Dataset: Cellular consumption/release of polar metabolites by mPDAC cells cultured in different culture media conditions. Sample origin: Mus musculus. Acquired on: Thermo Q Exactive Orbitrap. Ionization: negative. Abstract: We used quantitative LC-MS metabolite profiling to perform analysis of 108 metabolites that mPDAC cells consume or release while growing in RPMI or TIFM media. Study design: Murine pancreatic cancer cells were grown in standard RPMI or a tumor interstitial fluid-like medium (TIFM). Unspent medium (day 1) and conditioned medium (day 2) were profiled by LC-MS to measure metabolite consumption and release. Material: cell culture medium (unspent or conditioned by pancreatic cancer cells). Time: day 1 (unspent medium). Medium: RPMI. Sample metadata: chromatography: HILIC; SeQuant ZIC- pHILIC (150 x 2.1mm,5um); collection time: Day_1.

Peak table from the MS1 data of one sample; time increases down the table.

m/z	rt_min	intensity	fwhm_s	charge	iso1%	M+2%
210.933	2.74	6.2e4	29	-	-	-
118.928	2.74	3.6e4	31	-	-	-
335.905	2.74	2.8e4	33	-	-	-
174.963	2.74	2.0e4	36	-	-	-
232.926	2.76	1.1e5	34	-	-	-
94.978	2.76	3.4e4	23	-	-	-
335.015	2.76	2.1e4	7	-	-	-
286.914	2.76	1.9e4	35	-	-	-
195.090	2.76	1.9e4	16	-	-	-
194.898	2.76	1.8e4	21	-	-	-
170.998	2.78	2.3e5	75	-	-	-
179.013	2.78	6.7e4	13	-	-	-
91.023	2.78	5.1e4	15	-	-	-
104.004	2.78	2.5e4	51	-	-	-
94.972	2.78	1.8e4	17	-	-	-
290.896	2.78	1.7e4	24	-	-	-
273.885	2.80	1.1e5	48	-	-	-
164.048	2.80	4.4e4	13	-	-	-
337.901	2.80	2.9e4	54	-	-	-
187.063	2.80	2.1e4	13	-	-	-
117.930	2.82	1.2e5	70	-	-	-
173.959	2.82	1.0e5	40	-	-	-
351.863	2.82	2.0e4	39	-	-	-
93.010	2.82	2.0e4	8	-	-	-
274.882	2.84	5.4e4	34	-	-	-
158.084	2.84	1.9e4	18	-	-	-
116.036	2.84	1.8e4	39	-	-	-
114.020	2.84	1.7e4	68	-	-	-
545.028	2.86	6.1e4	16	1	28	-
310.904	2.86	3.3e4	34	-	-	-
307.121	2.86	3.2e4	17	-	-	-
101.062	2.86	1.8e4	23	-	-	-
139.065	2.88	7.3e4	16	-	-	-
350.863	2.88	6.3e4	39	-	-	-
159.528	2.88	3.1e4	21	-	-	-
424.050	2.88	2.8e4	6	-	-	-
242.105	2.88	2.5e4	35	-	-	-
343.066	2.90	1.8e4	28	-	-	-
96.978	2.94	1.2e5	27	-	-	-
313.933	2.94	2.0e4	31	-	-	-
94.990	2.94	1.9e4	28	-	-	-
115.004	2.96	3.8e4	28	-	-	-
138.971	2.98	1.8e4	36	-	-	-
259.923	2.98	1.8e4	33	-	-	-
178.052	3.00	4.2e4	11	-	-	-
135.946	3.04	5.9e4	97	-	-	-
414.879	3.04	2.5e4	35	-	-	-
553.805	3.04	2.1e4	7	-	-	-
81.046	3.04	2.0e4	52	-	-	-
194.057	3.06	2.3e4	15	-	-	-
360.891	3.06	2.0e4	42	-	-	-
523.373	3.06	1.8e4	21	-	-	-
141.925	3.08	4.7e4	37	-	-	-
499.153	3.12	4.0e4	21	-	-	-
94.984	3.12	3.4e4	59	-	-	-
783.683	3.12	1.9e4	11	-	-	-
77.015	3.16	5.9e4	45	-	-	-
141.925	3.16	4.3e4	6	-	-	-
327.183	3.16	1.8e4	10	-	-	-
197.105	3.18	1.1e5	13	-	-	-
423.937	3.18	1.9e4	180	-	-	-
865.160	3.20	1.8e4	19	-	-	-
159.067	3.20	1.7e4	59	-	-	-
75.000	3.22	4.8e4	10	-	-	-
424.037	3.22	2.7e4	7	-	-	-
75.001	3.22	2.2e4	11	-	-	-
199.956	3.22	1.7e4	47	-	-	-
188.988	3.24	6.7e4	16	-	-	-
75.002	3.24	3.5e4	15	-	-	-
138.989	3.26	7.5e4	105	-	-	-
86.000	3.26	4.8e4	64	-	-	-
90.010	3.28	1.9e4	38	-	-	-
146.026	3.30	2.4e4	10	-	-	-
75.015	3.32	6.5e4	12	-	-	-
336.330	3.32	3.4e4	27	-	-	-
292.194	3.32	2.1e4	21	-	-	-
93.009	3.32	1.9e4	18	-	-	-
523.381	3.32	1.9e4	68	-	-	-
638.104	3.34	2.1e4	5	-	-	-
75.007	3.36	1.1e5	5	-	-	-
104.004	3.36	2.0e4	23	-	-	-
75.026	3.36	1.9e4	30	-	-	-
248.082	3.38	3.8e4	17	-	-	-
149.996	3.38	3.6e4	57	-	-	-
98.950	3.38	1.8e4	25	-	-	-
100.041	3.38	1.8e4	36	-	-	-
440.876	3.38	1.7e4	77	-	-	-
132.924	3.40	2.2e5	89	-	-	-
391.289	3.40	1.1e5	17	-	-	-
141.925	3.40	4.5e4	22	-	-	-
164.985	3.40	3.7e4	45	-	-	-
159.532	3.40	3.5e4	9	-	-	-
109.997	3.40	1.9e4	13	-	-	-
335.019	3.42	2.4e4	9	-	-	-
143.109	3.44	1.2e5	17	-	-	-
91.023	3.44	4.7e4	15	-	-	-
133.925	3.44	2.7e4	22	-	-	-
165.042	3.44	2.6e4	12	-	-	-
380.908	3.44	2.5e4	33	-	-	-
260.131	3.44	2.1e4	17	-	-	-
